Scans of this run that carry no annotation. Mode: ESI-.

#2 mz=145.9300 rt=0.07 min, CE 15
68.662:999

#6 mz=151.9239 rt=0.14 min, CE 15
149.908:999 150.020:999

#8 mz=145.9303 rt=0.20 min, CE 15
81.291:666 102.034:713 110.346:999

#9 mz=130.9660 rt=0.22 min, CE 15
84.581:999

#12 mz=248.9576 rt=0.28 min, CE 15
159.977:999

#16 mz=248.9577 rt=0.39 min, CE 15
144.872:999

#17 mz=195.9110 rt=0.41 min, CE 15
152.895:999

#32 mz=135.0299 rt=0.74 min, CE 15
69.638:666 135.026:999

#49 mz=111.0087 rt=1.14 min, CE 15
50.695:999

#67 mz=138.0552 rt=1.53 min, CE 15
108.045:999 109.049:928 122.025:848 138.054:535

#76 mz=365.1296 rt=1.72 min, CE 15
96.960:370 103.019:102 124.015:113 125.024:174 130.065:992 131.071:127 142.064:134 157.085:115 158.061:726 160.039:309 165.032:113 167.059:102 170.063:124 173.045:105 183.087:102 184.072:258 190.997:109 195.088:116 199.085:330 203.070:120 217.093:99 217.100:188 218.099:134 245.090:999 267.071:102 283.065:145 310.115:211 365.129:109

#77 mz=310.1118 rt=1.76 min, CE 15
56.948:73 65.920:58 67.008:76 72.007:69 79.958:53 80.026:87 90.012:87 125.968:63 133.014:873 134.011:55 134.018:76 134.041:79 135.048:47 163.046:74 166.052:82 172.041:111 176.973:76 178.072:999 179.077:63 190.975:90 192.090:127 193.048:66 195.085:137 205.998:84 218.046:61 249.084:87 295.114:71 310.113:378

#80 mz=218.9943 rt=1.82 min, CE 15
89.001:39 113.058:47 123.008:451 124.016:999 125.016:49 125.023:53 130.941:57 132.991:146 138.030:24 139.041:134 142.928:78 161.037:42 173.986:65 176.993:52 203.972:36 216.838:47 218.995:28

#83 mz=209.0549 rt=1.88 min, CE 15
81.034:682 90.032:699 97.038:658 101.008:578 107.061:454 108.042:414 121.995:658 122.047:463 123.008:366 129.019:609 132.045:366 152.058:999 168.045:414 168.061:634 194.994:560

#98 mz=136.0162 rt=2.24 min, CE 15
53.060:377 68.065:333 78.913:599 134.036:999

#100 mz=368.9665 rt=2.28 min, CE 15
85.029:100 85.032:48 85.065:29 93.035:94 106.043:34 109.030:49 113.021:43 113.025:30 115.003:41 123.046:32 125.023:37 133.029:227 134.036:999 135.040:32 137.024:45 151.041:33 172.990:359 175.059:58 178.026:874 179.029:117 193.049:458 195.064:61 203.068:76 205.052:29 230.995:45 245.081:130 246.083:40 289.069:172

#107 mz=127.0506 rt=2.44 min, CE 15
64.290:999

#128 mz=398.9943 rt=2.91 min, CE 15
79.956:20 107.050:424 108.054:75 109.058:31 163.111:41 187.006:999 188.009:346 189.001:436 190.004:23 226.005:20 304.122:23 334.142:29

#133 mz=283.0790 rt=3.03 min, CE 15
93.109:314 107.052:999 108.053:219 117.035:219 121.034:451 122.039:451 132.904:779 145.053:865 149.904:729 157.047:414 161.059:353 163.075:305 165.055:426 167.037:414 175.056:280 177.090:402 178.051:305 187.037:250 187.043:944 188.049:341 193.125:280 198.010:443 198.017:300 216.022:767 216.053:244 221.971:451 241.941:292 269.128:390

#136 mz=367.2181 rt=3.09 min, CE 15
99.010:189 138.032:221 177.020:24 208.098:66 225.122:64 225.127:27 267.132:999 268.136:194 269.139:26 288.120:158 367.218:590

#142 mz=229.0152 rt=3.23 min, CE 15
105.071:90 107.051:405 108.049:33 117.045:24 127.871:35 135.103:54 138.875:30 144.049:73 149.060:999 150.056:32 150.064:188 151.059:43 153.055:73 166.059:28 170.946:24 172.104:24 209.191:117 214.915:27 215.019:49 227.032:24 229.017:89

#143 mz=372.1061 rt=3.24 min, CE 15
70.015:152 167.020:123 171.098:229 189.001:112 191.068:259 193.082:347 194.087:165 195.063:123 199.077:112 217.085:123 217.856:118 218.058:106 224.046:206 233.041:270 239.074:235 239.087:270 269.732:223 269.892:182 270.018:170 274.144:118 275.150:135 276.005:141 291.031:188 292.152:999 292.842:276 293.093:270 293.153:118 345.044:118

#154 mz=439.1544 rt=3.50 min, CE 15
75.011:464 85.032:310 101.940:310 121.029:999 137.062:464 145.928:338 147.060:352 149.063:394 153.090:647 160.051:394 165.090:324 187.008:281 191.033:267 209.080:295 217.031:619 265.073:394 265.145:295 289.063:366 305.105:281 307.972:464 354.094:422 357.117:324 360.148:605 366.903:506 375.135:436 377.073:394 383.124:506 419.794:281

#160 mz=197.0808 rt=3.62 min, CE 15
116.051:201 125.058:140 153.092:999 197.085:539

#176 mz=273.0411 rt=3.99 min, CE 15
57.014:375 133.067:665 135.045:529 135.080:614 150.027:375 155.157:290 169.086:768 178.061:648 192.077:904 193.048:563 193.085:546 194.088:999 194.094:260 217.014:375 227.874:444 229.142:375 239.024:546 245.981:375 258.131:307 273.041:512

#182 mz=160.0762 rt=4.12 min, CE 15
79.265:999

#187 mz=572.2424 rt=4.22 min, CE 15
96.961:108 97.115:8 112.020:9 188.856:12 210.081:8 234.043:5 258.966:5 276.160:8 322.806:11 335.196:11 346.689:11 348.950:14 354.078:6 366.962:8 368.655:6 378.084:6 440.811:5 445.876:6 465.846:8 489.194:6 493.578:14 497.813:6 509.960:6 513.080:11 523.368:7 525.257:17 527.033:6 572.242:999

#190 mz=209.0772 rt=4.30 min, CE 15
113.059:25 123.082:43 141.017:40 141.091:999 142.094:98 161.053:33 163.073:87 165.086:59 166.095:56 209.078:437

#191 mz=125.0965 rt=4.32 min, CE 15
65.945:999

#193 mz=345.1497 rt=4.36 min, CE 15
97.136:35 98.025:23 100.996:26 113.024:78 117.020:24 135.045:62 141.092:28 143.888:23 160.075:23 181.014:20 203.258:18 209.080:101 211.879:20 214.069:18 215.851:38 216.140:42 217.125:61 231.047:38 231.115:18 235.076:22 235.091:35 247.176:35 254.080:20 255.807:21 275.057:27 289.162:18 327.143:46 345.148:999

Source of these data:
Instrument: Waters SYNAPT G2-S
